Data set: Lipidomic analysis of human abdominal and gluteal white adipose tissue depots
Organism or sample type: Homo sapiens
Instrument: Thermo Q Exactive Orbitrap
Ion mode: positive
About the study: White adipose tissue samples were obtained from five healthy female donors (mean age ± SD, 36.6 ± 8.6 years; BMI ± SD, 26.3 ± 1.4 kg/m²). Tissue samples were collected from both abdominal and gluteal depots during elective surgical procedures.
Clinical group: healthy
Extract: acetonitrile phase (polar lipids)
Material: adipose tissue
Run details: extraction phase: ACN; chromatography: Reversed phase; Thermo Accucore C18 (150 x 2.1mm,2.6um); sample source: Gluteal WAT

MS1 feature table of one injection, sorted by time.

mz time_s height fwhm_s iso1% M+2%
788.6180 765 2.9e7 19 49 13
810.6002 765 2.6e6 24 48 -
942.6968 765 1.5e6 13 63 23
762.6023 770 3.2e6 21 45 12
754.5767 770 9.0e5 13 47 -
922.2926 773 1.0e6 11 89 78
746.5718 778 7.3e6 11 46 12
759.6393 778 6.2e6 19 47 12
768.5532 778 1.3e6 11 46 -
781.6217 778 6.6e5 16 45 -
790.5348 778 5.9e5 13 46 -
785.6546 781 1.1e7 21 52 13
807.6365 781 1.2e6 21 51 14
758.2236 789 5.1e7 13 72 59
548.5051 789 5.1e6 13 37 7
569.4344 789 3.3e6 16 40 9
553.4604 789 9.9e5 16 38 -
576.5363 789 9.3e5 13 39 -
565.5685 810 1.2e7 14 41 8
587.5503 810 8.3e6 14 40 8
772.6232 810 1.2e6 25 47 13
610.6264 813 1.9e6 14 41 8
617.5133 818 7.3e5 14 42 -
730.5764 821 2.5e6 14 44 11
799.6710 824 2.9e6 25 50 14
773.6556 824 2.0e6 19 46 11
698.2570 827 9.8e6 11 69 50
996.3124 835 7.1e5 11 95 89
813.6865 838 1.1e7 19 52 15
481.4743 838 7.3e6 14 33 6
835.6685 838 1.2e6 19 53 14
832.2420 859 4.1e7 14 80 70
787.6704 865 2.5e7 19 50 13
647.4600 865 2.0e7 13 46 11
809.6522 865 2.9e6 19 49 14
772.2760 894 6.0e6 14 75 60
593.5997 905 3.7e6 13 41 8
615.5816 905 2.7e6 13 40 9
801.6863 910 4.8e6 24 50 14
906.2613 918 4.1e7 14 87 78
509.5058 940 1.5e6 14 36 -
815.7023 948 5.8e6 25 53 15
837.6842 951 6.4e5 27 53 15
846.2948 956 3.6e6 14 81 66
980.2799 973 4.4e7 13 94 89
920.3136 1013 2.7e6 14 90 77
1054.2990 1024 4.5e7 14 104 101
1082.3290 1024 6.8e5 14 98 103
721.5788 1032 1.1e6 16 44 14
699.5969 1032 9.8e5 16 47 13
994.3326 1062 1.9e6 13 96 87
1128.3184 1073 4.1e7 13 111 -
1156.3478 1073 6.4e5 11 113 -
1068.3520 1108 9.7e5 11 101 98
818.7254 1116 9.0e5 22 58 20
823.6808 1116 8.0e5 19 58 17
844.7412 1116 6.0e5 35 - -
870.7574 1127 6.1e5 35 57 19
896.7708 1135 6.0e5 21 57 22
872.7721 1178 3.0e6 32 62 21
820.7409 1178 2.2e6 29 57 -
825.6962 1178 1.7e6 29 59 17
705.5841 1183 1.3e6 19 53 14
700.6288 1183 7.6e5 13 47 -
846.7564 1186 3.8e6 16 58 21
851.7116 1186 3.0e6 16 57 17
898.7878 1186 2.8e6 16 64 26
903.7429 1186 2.2e6 19 60 19
794.7250 1186 1.3e6 24 52 -
799.6803 1186 9.8e5 24 54 -
877.7274 1194 2.4e6 32 62 20
905.7583 1239 5.2e6 14 61 20
921.7321 1239 1.0e6 14 62 27
900.8031 1241 6.6e6 14 62 21
853.7272 1241 4.7e6 16 59 19
869.7004 1241 8.0e5 13 54 19
848.7719 1244 6.3e6 16 57 19
874.7875 1250 1.2e7 14 61 20
879.7427 1250 9.1e6 14 57 20
895.7163 1250 1.6e6 14 54 23
822.7563 1252 3.4e6 16 54 18
827.7115 1252 2.4e6 16 55 18
735.5406 1258 8.5e5 16 49 15
796.7408 1266 8.6e5 16 58 16
801.6960 1266 7.1e5 16 52 15
902.8194 1295 5.9e6 13 65 21
907.7746 1295 4.8e6 13 64 21
923.7480 1295 7.8e5 13 66 27
876.8035 1306 1.2e7 13 61 20
881.7588 1306 8.5e6 16 60 20
897.7323 1306 1.4e6 13 55 23
850.7880 1316 3.3e6 13 57 18
855.7433 1316 2.7e6 13 58 19
824.7723 1332 7.7e5 16 65 17
829.7279 1332 6.4e5 16 52 15
904.8350 1367 9.9e5 16 63 21
909.7906 1367 8.1e5 13 64 22
878.8190 1380 8.2e5 16 57 21
883.7745 1380 6.5e5 16 57 16
548.5053 1633 6.3e5 449 42 -
395.3645 1652 7.5e5 1308 - -
313.1441 1670 1.0e6 796 - -
251.0474 1673 5.9e5 998 - -
369.1259 1713 6.8e5 790 - -
327.0787 1739 1.2e6 793 - -
418.2446 1755 1.1e6 1071 - -
279.1598 1790 1.3e6 790 - -
327.0088 1832 1.2e6 745 - -
251.1859 1869 7.4e5 1754 - -
414.2707 1888 2.0e6 1069 - -
446.2760 1904 1.1e6 1147 - -
329.0058 1907 1.2e6 748 - -
850.7872 1925 7.0e5 11 - -
413.2673 1931 7.6e6 1074 - -
420.8859 1936 1.7e6 303 - -
352.8983 1936 1.2e6 582 - -
393.2992 1939 8.7e5 1225 26 -
441.2987 1939 6.7e5 716 - -
301.1417 1952 1.9e6 1074 19 -
335.1260 1952 1.5e6 841 - -
488.8737 1952 1.4e6 273 8 32
312.3631 1952 6.1e5 1310 - -
304.3006 1954 1.3e6 788 25 -
556.8613 1954 1.3e6 239 8 29
624.8487 1954 9.6e5 199 - -
692.8362 1954 9.3e5 167 13 33
760.8237 1954 8.4e5 135 14 28
447.9051 1954 7.7e5 194 - -
515.8930 1954 6.8e5 80 - -
828.8114 1954 6.4e5 101 20 32
430.9146 1957 2.4e7 13 7 2
498.9022 1957 1.6e7 13 8 3
362.9268 1957 1.6e7 13 6 2
566.8898 1957 1.3e7 13 9 3
634.8772 1957 1.0e7 13 11 4
702.8647 1957 9.6e6 13 12 4
770.8521 1957 7.9e6 11 12 4
838.8396 1957 6.2e6 13 13 4
906.8271 1957 4.6e6 13 14 4
974.8148 1957 3.4e6 13 16 -
294.9394 1957 2.8e6 13 5 -
1042.8026 1957 2.6e6 11 16 -
1110.7900 1957 1.9e6 11 21 -
736.8585 1957 1.7e6 11 - -
804.8458 1957 1.6e6 11 - -
872.8334 1957 1.4e6 11 - -
1178.7779 1957 1.1e6 13 25 -
940.8208 1957 1.0e6 8 - -
256.9625 1957 9.5e5 16 - -
1008.8084 1957 8.7e5 8 - -
668.8714 1957 8.6e5 11 - -
270.9783 1957 7.3e5 141 - -
423.1999 1957 6.6e5 263 21 -
451.2314 1957 6.3e5 207 26 -
1076.7957 1957 6.1e5 8 - -
446.8886 1960 1.3e6 11 - -
514.8764 1960 9.4e5 11 - -
378.9009 1960 9.3e5 11 - -
582.8636 1960 8.0e5 11 - -
273.1678 1960 6.3e5 24 10 -
460.9253 1960 6.2e5 13 - -
650.8511 1960 6.1e5 11 - -
718.8387 1960 6.1e5 11 - -
300.8959 1962 1.3e6 14 - -
436.8714 1962 1.3e6 16 - -
368.8835 1962 1.2e6 16 - -
504.8592 1962 1.1e6 16 - -
572.8469 1962 8.4e5 16 - -
640.8343 1962 6.4e5 14 - -
708.8214 1962 6.1e5 14 - -
